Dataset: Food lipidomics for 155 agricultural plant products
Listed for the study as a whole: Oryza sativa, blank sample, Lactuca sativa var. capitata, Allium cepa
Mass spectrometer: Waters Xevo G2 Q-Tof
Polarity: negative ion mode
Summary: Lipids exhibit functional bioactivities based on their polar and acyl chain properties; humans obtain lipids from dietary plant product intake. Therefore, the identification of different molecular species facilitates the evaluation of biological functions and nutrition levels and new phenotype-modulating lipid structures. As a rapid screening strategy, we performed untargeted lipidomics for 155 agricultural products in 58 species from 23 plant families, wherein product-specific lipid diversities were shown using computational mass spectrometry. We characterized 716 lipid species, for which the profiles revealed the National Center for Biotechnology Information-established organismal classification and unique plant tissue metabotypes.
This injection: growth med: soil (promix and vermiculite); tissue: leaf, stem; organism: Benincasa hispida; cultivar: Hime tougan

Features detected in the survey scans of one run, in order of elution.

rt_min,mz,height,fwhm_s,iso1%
1.12,142.881,3.4e2,4,-
1.12,101.936,1.9e2,2,-
1.13,109.039,5.9e2,1,-
1.14,210.943,2.9e2,2,-
1.14,200.864,2.0e2,2,-
1.14,144.925,2.8e2,2,-
1.15,158.978,3.5e2,2,-
1.15,305.937,4.5e2,2,-
1.16,293.211,3.3e2,2,-
1.16,137.011,2.7e2,2,-
1.16,197.810,6.9e2,5,-
1.16,671.469,2.4e2,1,-
1.16,305.942,2.2e2,3,-
1.17,199.806,7.2e2,1,-
1.17,106.043,2.0e2,1,-
1.18,259.817,4.0e2,2,-
1.18,144.882,3.4e2,2,-
1.18,160.844,2.5e2,7,-
1.18,160.839,3.0e2,2,-
1.19,123.057,2.4e2,2,-
1.19,318.724,2.1e2,3,-
1.20,178.978,2.5e2,3,-
1.20,243.902,2.0e2,1,-
1.21,261.890,5.6e2,4,-
1.21,255.821,5.2e2,5,-
1.21,189.859,2.7e2,2,-
1.21,159.981,2.0e2,2,-
1.21,187.862,2.4e2,7,-
1.22,261.894,4.6e2,1,-
1.22,116.928,2.0e2,2,-
1.22,158.974,4.3e2,1,-
1.23,144.924,2.8e2,3,-
1.23,121.041,2.1e2,3,-
1.23,295.046,2.2e2,2,-
1.23,341.087,7.7e2,4,-
1.24,137.006,4.9e2,1,-
1.24,146.966,2.0e2,2,-
1.25,723.370,6.3e2,3,-
1.25,299.868,2.4e2,5,-
1.26,257.822,6.2e2,2,-
1.26,676.365,6.0e2,3,-
1.26,836.350,2.0e2,2,-
1.26,676.358,7.7e2,4,-
1.26,297.869,3.8e2,3,-
1.26,144.922,3.1e2,3,-
1.26,199.807,4.5e2,5,-
1.27,158.976,4.9e2,5,-
1.27,148.052,2.6e2,2,-
1.27,180.840,7.2e2,16,-
1.27,291.197,4.7e2,4,-
1.27,261.892,2.8e2,2,-
1.27,259.822,2.2e2,1,-
1.27,123.021,2.0e2,2,-
1.28,146.965,3.3e2,1,-
1.28,324.714,5.1e2,1,-
1.28,835.348,3.5e2,3,-
1.28,305.942,2.4e2,2,-
1.28,223.839,2.0e2,2,-
1.29,775.273,1.9e2,3,-
1.29,739.361,5.5e2,4,-
1.29,169.831,3.1e2,2,-
1.29,123.058,2.3e2,3,-
1.29,134.038,2.0e2,3,-
1.30,162.840,3.4e2,5,-
1.30,835.329,3.0e2,2,-
1.30,311.172,2.3e2,1,-
1.30,101.935,2.2e2,5,-
1.31,723.369,5.1e2,2,-
1.31,259.820,4.3e2,2,-
1.32,252.999,2.1e2,2,-
1.32,322.717,4.4e2,3,-
1.33,210.945,3.3e2,1,-
1.33,318.718,2.4e2,6,-
1.33,107.025,2.4e2,3,-
1.33,669.456,2.0e2,2,-
1.34,562.322,4.3e2,4,-
1.34,474.273,3.3e2,2,-
1.34,121.041,2.4e2,2,-
1.34,134.033,3.2e2,3,-
1.34,311.172,2.4e2,1,-
1.34,120.056,2.0e2,4,-
1.35,341.090,6.2e2,6,-
1.35,180.839,5.2e2,2,-
1.35,303.942,2.9e2,3,-
1.35,134.895,2.1e2,1,-
1.36,324.715,2.2e2,3,-
1.37,180.841,6.5e2,5,-
1.37,722.369,4.4e2,3,-
1.37,160.841,3.7e2,1,-
1.37,693.451,2.1e2,2,-
1.38,158.977,5.8e2,2,-
1.38,144.922,2.9e2,3,-
1.38,136.057,2.0e2,2,-
1.38,255.820,5.7e2,5,-
1.38,738.366,3.2e2,1,-
1.38,245.890,2.1e2,2,-
1.38,220.844,2.1e2,3,-
1.38,722.377,3.4e2,2,-
1.38,669.457,2.3e2,1,-
1.39,144.879,2.3e2,3,-
1.40,263.889,3.0e2,3,-
1.40,257.826,4.8e2,2,-
1.40,257.818,6.6e2,6,-
1.40,474.263,3.1e2,1,-
1.40,305.932,2.2e2,1,-
1.40,320.710,2.1e2,3,-
1.42,721.374,3.4e2,1,-
1.42,322.715,2.8e2,3,-
1.42,125.875,2.0e2,2,-
1.43,341.087,5.4e2,3,-
1.43,297.867,2.2e2,1,-
1.43,106.042,4.1e2,2,-
1.44,189.860,2.8e2,4,-
1.44,243.904,3.2e2,2,-
1.44,158.974,3.1e2,2,-
1.45,263.891,3.8e2,2,-
1.46,160.844,3.6e2,2,-
1.46,474.266,3.1e2,3,-
1.46,303.939,4.0e2,3,-
1.46,195.814,5.1e2,6,-
1.46,187.858,2.3e2,2,-
1.47,671.451,4.1e2,3,-
1.47,261.897,4.0e2,4,-
1.47,297.874,3.5e2,2,-
1.48,162.842,2.9e2,4,-
1.48,144.883,1.9e2,5,-
1.48,259.816,2.8e2,3,-
1.48,322.720,6.6e2,5,-
1.48,197.806,6.2e2,6,-
1.48,293.181,2.4e2,2,-
1.52,253.089,6.4e2,5,-
1.52,573.331,5.3e2,5,-
1.52,678.151,4.1e2,5,-
1.52,515.325,2.8e2,7,-
1.53,199.805,7.2e2,8,-
1.53,116.928,2.9e2,8,-
1.55,180.841,6.7e2,13,-
1.55,613.236,5.3e2,7,-
1.55,137.009,2.9e2,8,-
1.55,611.285,2.8e2,5,-
1.55,612.235,2.5e2,6,-
1.57,325.187,5.7e2,4,-
1.57,604.208,1.9e2,4,-
1.58,603.205,2.8e2,9,-
1.58,106.040,2.3e2,8,-
1.58,261.885,2.3e2,2,-
1.59,221.845,7.7e2,4,-
1.61,199.808,4.1e2,5,-
1.61,341.086,4.1e2,9,-
1.62,121.039,2.3e2,14,-
1.62,255.823,5.3e2,7,-
1.62,565.332,2.2e2,3,-
1.64,297.872,5.4e2,3,-
1.64,667.068,3.0e2,2,-
1.64,148.052,1.9e2,2,-
1.64,261.890,5.0e2,3,-
1.64,162.840,3.3e2,2,-
1.64,676.155,3.0e2,2,-
1.64,671.473,2.1e2,4,-
1.65,142.881,2.0e2,7,-
1.65,299.864,3.7e2,3,-
1.66,100.936,6.9e2,2,-
1.66,160.844,3.2e2,2,-
1.66,565.340,2.9e2,3,-
1.66,669.452,2.7e2,7,-
1.66,581.308,2.3e2,2,-
1.66,125.876,2.0e2,3,-
1.66,301.867,1.9e2,3,-
1.66,199.804,5.6e2,7,-
1.66,137.009,3.4e2,4,-
1.66,322.715,2.9e2,2,-
1.66,339.921,2.0e2,2,-
1.67,320.713,3.6e2,1,-
1.67,210.948,2.2e2,3,-
1.67,666.074,6.6e2,2,-
1.67,243.898,3.4e2,4,-
1.68,341.093,4.8e2,6,-
1.68,297.866,2.3e2,2,-
1.69,263.889,3.6e2,2,-
1.69,320.717,3.0e2,3,-
1.70,259.816,2.7e2,2,-
1.71,257.819,5.2e2,7,-
1.71,255.824,4.4e2,2,-
1.71,187.862,2.6e2,3,-
1.71,144.922,2.3e2,4,-
1.72,297.871,3.6e2,2,-
1.72,162.837,2.3e2,3,-
1.73,144.882,5.2e2,4,-
1.73,299.868,3.2e2,4,-
1.73,144.877,2.7e2,3,-
1.73,669.446,2.3e2,3,-
1.74,299.201,2.8e2,2,-
1.75,223.839,4.3e2,2,-
1.75,142.881,2.7e2,2,-
1.76,324.710,2.4e2,2,-
1.76,339.914,2.2e2,2,-
1.76,142.878,2.1e2,2,-
1.77,671.466,3.1e2,1,-
1.77,669.456,3.4e2,3,-
1.78,320.718,4.7e2,1,-
